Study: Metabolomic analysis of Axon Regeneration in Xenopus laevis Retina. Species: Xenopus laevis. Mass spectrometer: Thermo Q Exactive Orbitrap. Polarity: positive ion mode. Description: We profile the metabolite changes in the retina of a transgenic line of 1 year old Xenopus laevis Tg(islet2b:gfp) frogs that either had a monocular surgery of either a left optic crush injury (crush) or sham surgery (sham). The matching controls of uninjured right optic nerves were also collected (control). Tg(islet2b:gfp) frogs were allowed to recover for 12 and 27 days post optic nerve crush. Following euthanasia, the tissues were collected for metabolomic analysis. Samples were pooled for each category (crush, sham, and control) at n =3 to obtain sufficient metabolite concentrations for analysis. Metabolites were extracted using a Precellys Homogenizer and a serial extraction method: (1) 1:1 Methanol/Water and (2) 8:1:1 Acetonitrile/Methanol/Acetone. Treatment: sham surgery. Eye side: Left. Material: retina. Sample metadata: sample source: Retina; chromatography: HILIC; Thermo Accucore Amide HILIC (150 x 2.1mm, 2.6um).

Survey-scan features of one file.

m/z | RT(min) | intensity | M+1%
449.3474 | 0.87 | 3.3e5 | -
533.3436 | 0.87 | 3.3e5 | -
721.5049 | 0.87 | 3.3e5 | 53
526.4297 | 0.87 | 3.3e5 | -
519.3280 | 0.87 | 3.3e5 | -
348.3253 | 0.87 | 3.2e5 | -
421.2314 | 0.87 | 3.1e5 | -
475.3019 | 0.87 | 3.1e5 | -
117.1023 | 0.87 | 3.1e5 | -
591.3854 | 0.87 | 3.1e5 | -
172.1692 | 0.87 | 3.0e5 | -
305.1674 | 0.87 | 3.0e5 | -
518.3098 | 0.87 | 3.0e5 | 36
561.3023 | 0.87 | 3.0e5 | 36
164.0397 | 0.87 | 3.0e5 | -
664.4611 | 0.87 | 3.0e5 | -
196.1440 | 0.87 | 3.0e5 | -
449.2861 | 0.87 | 3.0e5 | 38
330.3146 | 0.87 | 3.0e5 | -
277.0821 | 0.87 | 3.0e5 | -
415.2811 | 0.87 | 3.0e5 | -
196.2055 | 0.87 | 3.0e5 | -
867.5233 | 0.87 | 2.9e5 | 42
200.2005 | 0.87 | 2.9e5 | -
431.2760 | 0.87 | 2.9e5 | -
437.2344 | 0.87 | 2.9e5 | 12
516.2942 | 0.87 | 2.8e5 | 42
357.2601 | 0.87 | 2.8e5 | -
440.3570 | 0.87 | 2.8e5 | -
155.1442 | 0.87 | 2.8e5 | -
245.1101 | 0.87 | 2.8e5 | -
331.2082 | 0.87 | 2.8e5 | -
272.2941 | 0.87 | 2.8e5 | -
349.2727 | 0.87 | 2.8e5 | -
342.3359 | 0.87 | 2.7e5 | -
104.1050 | 0.87 | 2.7e5 | -
417.2524 | 0.87 | 2.7e5 | -
302.2835 | 0.87 | 2.7e5 | -
713.4428 | 0.87 | 2.6e5 | 43
114.1278 | 0.87 | 2.6e5 | -
214.2161 | 0.87 | 2.6e5 | -
461.2861 | 0.87 | 2.6e5 | -
176.1391 | 0.87 | 2.6e5 | -
224.1752 | 0.87 | 2.5e5 | -
461.3474 | 0.87 | 2.5e5 | 43
497.2346 | 0.87 | 2.5e5 | -
174.1486 | 0.87 | 2.5e5 | -
122.0964 | 0.87 | 2.5e5 | -
114.1045 | 0.87 | 2.4e5 | -
310.2733 | 0.87 | 2.4e5 | -
109.0762 | 0.87 | 2.4e5 | -
166.0860 | 0.87 | 2.4e5 | -
121.0162 | 0.87 | 2.4e5 | -
577.3698 | 0.87 | 2.4e5 | -
294.2785 | 0.87 | 2.4e5 | -
512.4142 | 0.87 | 2.4e5 | -
376.2580 | 0.87 | 2.4e5 | -
447.3822 | 0.87 | 2.3e5 | -
417.2601 | 0.87 | 2.3e5 | -
268.2111 | 0.87 | 2.3e5 | -
479.0944 | 0.87 | 2.3e5 | -
328.3203 | 0.87 | 2.3e5 | -
233.2008 | 0.87 | 2.3e5 | -
476.3054 | 0.87 | 2.2e5 | -
214.1796 | 0.87 | 2.2e5 | -
116.1434 | 0.87 | 2.2e5 | -
405.0523 | 0.87 | 2.2e5 | -
155.1539 | 0.87 | 2.2e5 | -
228.1014 | 0.87 | 2.2e5 | -
773.4431 | 0.87 | 2.2e5 | -
465.2602 | 0.87 | 2.2e5 | -
344.2270 | 0.87 | 2.2e5 | -
569.2285 | 0.87 | 2.1e5 | -
202.1797 | 0.87 | 2.1e5 | -
183.1488 | 0.87 | 2.1e5 | -
444.3075 | 0.87 | 2.1e5 | -
182.1899 | 0.87 | 2.1e5 | -
388.2530 | 0.87 | 2.1e5 | -
481.2606 | 0.87 | 2.1e5 | -
541.2610 | 0.87 | 2.0e5 | -
320.2940 | 0.87 | 2.0e5 | -
228.2682 | 0.87 | 2.0e5 | -
143.1177 | 0.87 | 2.0e5 | -
228.2317 | 0.87 | 2.0e5 | -
495.0893 | 0.87 | 2.0e5 | 23
431.2680 | 0.87 | 2.0e5 | -
269.1100 | 0.87 | 1.9e5 | -
708.5098 | 0.87 | 1.9e5 | -
233.0780 | 0.87 | 1.9e5 | -
158.9637 | 0.87 | 1.9e5 | -
352.3047 | 0.87 | 1.9e5 | -
484.3830 | 0.87 | 1.9e5 | -
281.1099 | 0.87 | 1.9e5 | -
520.3316 | 0.87 | 1.9e5 | -
242.2473 | 0.87 | 1.9e5 | -
221.1855 | 0.87 | 1.8e5 | -
228.1953 | 0.87 | 1.8e5 | -
589.3257 | 0.87 | 1.8e5 | -
212.1488 | 0.87 | 1.8e5 | -
415.2102 | 0.87 | 1.8e5 | -
452.3207 | 0.87 | 1.8e5 | -
501.3747 | 0.87 | 1.7e5 | -
283.1256 | 0.87 | 1.7e5 | -
165.1383 | 0.87 | 1.7e5 | -
680.4782 | 0.87 | 1.7e5 | -
126.1277 | 0.87 | 1.7e5 | -
178.1223 | 0.87 | 1.7e5 | -
635.4115 | 0.87 | 1.7e5 | -
205.0740 | 0.87 | 1.7e5 | -
457.3488 | 0.87 | 1.7e5 | -
326.3773 | 0.87 | 1.6e5 | -
446.3157 | 0.87 | 1.6e5 | -
367.1036 | 0.87 | 1.6e5 | -
104.1036 | 0.87 | 1.6e5 | -
525.2866 | 0.87 | 1.6e5 | -
775.5516 | 0.87 | 1.6e5 | -
511.0841 | 0.87 | 1.6e5 | -
265.0788 | 0.87 | 1.6e5 | -
425.2861 | 0.87 | 1.5e5 | -
405.2601 | 0.87 | 1.5e5 | -
130.1589 | 0.87 | 1.5e5 | -
817.4689 | 0.87 | 1.5e5 | -
270.3149 | 0.87 | 1.5e5 | -
773.4921 | 0.87 | 1.5e5 | 70
548.2995 | 0.87 | 1.5e5 | -
401.2212 | 0.87 | 1.5e5 | -
317.0484 | 0.87 | 1.4e5 | -
355.2809 | 0.87 | 1.4e5 | -
150.1275 | 0.87 | 1.4e5 | -
313.0819 | 0.87 | 1.4e5 | -
197.1645 | 0.87 | 1.4e5 | -
576.3305 | 0.87 | 1.4e5 | -
430.2604 | 0.87 | 1.4e5 | -
708.4872 | 0.87 | 1.4e5 | -
621.3959 | 0.87 | 1.3e5 | -
115.1231 | 0.87 | 1.3e5 | -
242.2108 | 0.87 | 1.3e5 | -
757.4693 | 0.87 | 1.3e5 | -
242.9249 | 0.87 | 1.3e5 | -
529.3695 | 0.87 | 1.3e5 | -
106.9508 | 0.87 | 1.3e5 | -
485.3435 | 0.87 | 1.3e5 | -
387.2497 | 0.87 | 1.3e5 | -
220.0898 | 0.87 | 1.3e5 | -
752.5139 | 0.87 | 1.3e5 | -
210.1332 | 0.87 | 1.3e5 | -
249.1050 | 0.87 | 1.2e5 | -
155.1176 | 0.87 | 1.2e5 | -
297.1049 | 0.87 | 1.2e5 | -
169.1695 | 0.87 | 1.2e5 | -
448.3854 | 0.87 | 1.2e5 | -
413.3227 | 0.87 | 1.2e5 | -
401.2654 | 0.87 | 1.2e5 | -
120.0808 | 0.87 | 1.2e5 | -
422.3826 | 0.87 | 1.2e5 | -
679.4377 | 0.87 | 1.1e5 | -
603.3212 | 0.87 | 1.1e5 | -
564.3577 | 0.87 | 1.1e5 | -
374.3409 | 0.87 | 1.1e5 | -
335.1304 | 0.87 | 1.1e5 | -
507.3281 | 0.87 | 1.1e5 | -
173.1070 | 0.87 | 1.1e5 | -
221.0738 | 0.87 | 1.1e5 | -
205.0841 | 0.87 | 1.1e5 | -
551.3536 | 0.87 | 1.0e5 | -
165.0477 | 0.87 | 1.0e5 | -
157.1697 | 0.87 | 1.0e5 | -
515.3543 | 0.87 | 1.0e5 | -
313.1978 | 0.87 | 9.7e4 | -
350.3256 | 0.87 | 9.6e4 | -
121.9744 | 0.87 | 9.5e4 | -
369.1986 | 0.87 | 9.5e4 | -
441.3175 | 0.87 | 9.4e4 | -
447.2453 | 0.88 | 1.1e5 | -
503.3539 | 0.97 | 8.4e5 | 21
531.3852 | 0.97 | 7.9e5 | 24
282.3148 | 0.97 | 7.7e5 | -
445.3123 | 0.97 | 7.3e5 | -
304.2991 | 0.97 | 6.5e5 | 23
300.3253 | 0.97 | 6.3e5 | 19
327.0723 | 0.97 | 6.3e5 | 19
179.0633 | 0.97 | 6.3e5 | -
517.3697 | 0.97 | 5.9e5 | 32
256.2991 | 0.97 | 5.6e5 | -
168.1128 | 0.97 | 5.6e5 | -
414.2142 | 0.97 | 5.5e5 | 21
479.3580 | 0.97 | 5.5e5 | 29
575.4112 | 0.97 | 5.3e5 | 27
489.3383 | 0.97 | 4.9e5 | 33
146.9800 | 0.97 | 4.8e5 | -
547.3799 | 0.97 | 4.7e5 | -
219.0945 | 0.97 | 4.5e5 | 10
547.3592 | 0.97 | 4.4e5 | 35
503.3333 | 0.97 | 4.2e5 | -
217.1042 | 0.97 | 4.2e5 | -
132.0030 | 0.97 | 4.2e5 | -
141.1019 | 0.97 | 4.0e5 | -
561.3957 | 0.97 | 3.8e5 | 33
591.3855 | 0.97 | 3.8e5 | 20
519.3280 | 0.97 | 3.7e5 | -
